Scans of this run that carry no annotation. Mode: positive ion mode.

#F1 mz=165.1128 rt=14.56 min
         m/z     Relative
=========================
      90.976           20
     107.058            8
     123.092           12
     123.964           11
     125.077           14
     133.965            8
     134.096            9
     146.976            8
     148.114            9
     165.111          100

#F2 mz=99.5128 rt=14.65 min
         m/z     Relative
=========================
      79.999           29
      83.995           16
      88.006           60
      89.003           40
      97.011          100

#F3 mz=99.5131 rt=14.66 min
         m/z     Relative
=========================
      78.999            4
      88.005           71
      97.010          100
      98.008           39

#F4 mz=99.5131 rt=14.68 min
         m/z     Relative
=========================
      74.940            6
      88.005           21
      89.001            5
      97.010          100
      98.008           31

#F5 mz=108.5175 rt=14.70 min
         m/z     Relative
=========================
      77.998           12
      86.005            7
      87.005          100
      87.993            7
      89.012           15
      96.010           30
      97.010           10
      98.012           16
     105.015           19
     106.014            6

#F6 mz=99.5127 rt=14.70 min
         m/z     Relative
=========================
      74.930           13
      77.999           35
      79.003           16
      87.007           45
      88.006           48
      89.005           26
      94.890            7
      96.010           21
      97.010          100
      98.007           11

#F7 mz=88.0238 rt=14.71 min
         m/z     Relative
=========================
      77.001           65
      86.004          100
      86.509           81

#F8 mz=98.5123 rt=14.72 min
         m/z     Relative
=========================
      77.999           19
      87.005           59
      88.002           16
      90.945            5
      94.015            9
      95.011            9
      96.009          100
      97.009           20

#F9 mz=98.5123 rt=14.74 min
         m/z     Relative
=========================
      78.001            7
      87.005           84
      87.970            5
      90.009            6
      90.950            6
      95.013            9
      96.010          100
      97.009           13

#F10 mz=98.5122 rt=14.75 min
         m/z     Relative
=========================
      77.002            5
      77.999           14
      87.005           70
      87.970            6
      88.003           11
      89.011            6
      90.950            6
      95.014            6
      96.010          100
      97.012            8

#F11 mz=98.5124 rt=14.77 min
         m/z     Relative
=========================
      79.016            7
      86.013            8
      87.006           85
      88.006           13
      89.998            7
      96.010          100
      97.010           38

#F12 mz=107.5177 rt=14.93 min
         m/z     Relative
=========================
      86.008           93
      88.957           53
      97.029           65
      97.948          100
     104.019           74

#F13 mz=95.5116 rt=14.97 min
         m/z     Relative
=========================
      78.001           12
      86.006           14
      87.006          100
      87.097            5
      88.002            6
      90.948           10
      92.951            7

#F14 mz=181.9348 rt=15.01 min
         m/z     Relative
=========================
     100.946           12
     107.949           22
     107.969           18
     113.964           18
     114.958           24
     121.115           12
     131.974           19
     141.960           48
     159.969          100
     177.983           13

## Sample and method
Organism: Citrus sinensis
Mass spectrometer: maXis 4G
Study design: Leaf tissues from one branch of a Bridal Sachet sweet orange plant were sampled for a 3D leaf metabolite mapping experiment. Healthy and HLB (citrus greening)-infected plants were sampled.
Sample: material: leaf; extract: ethanol (100%)
Project: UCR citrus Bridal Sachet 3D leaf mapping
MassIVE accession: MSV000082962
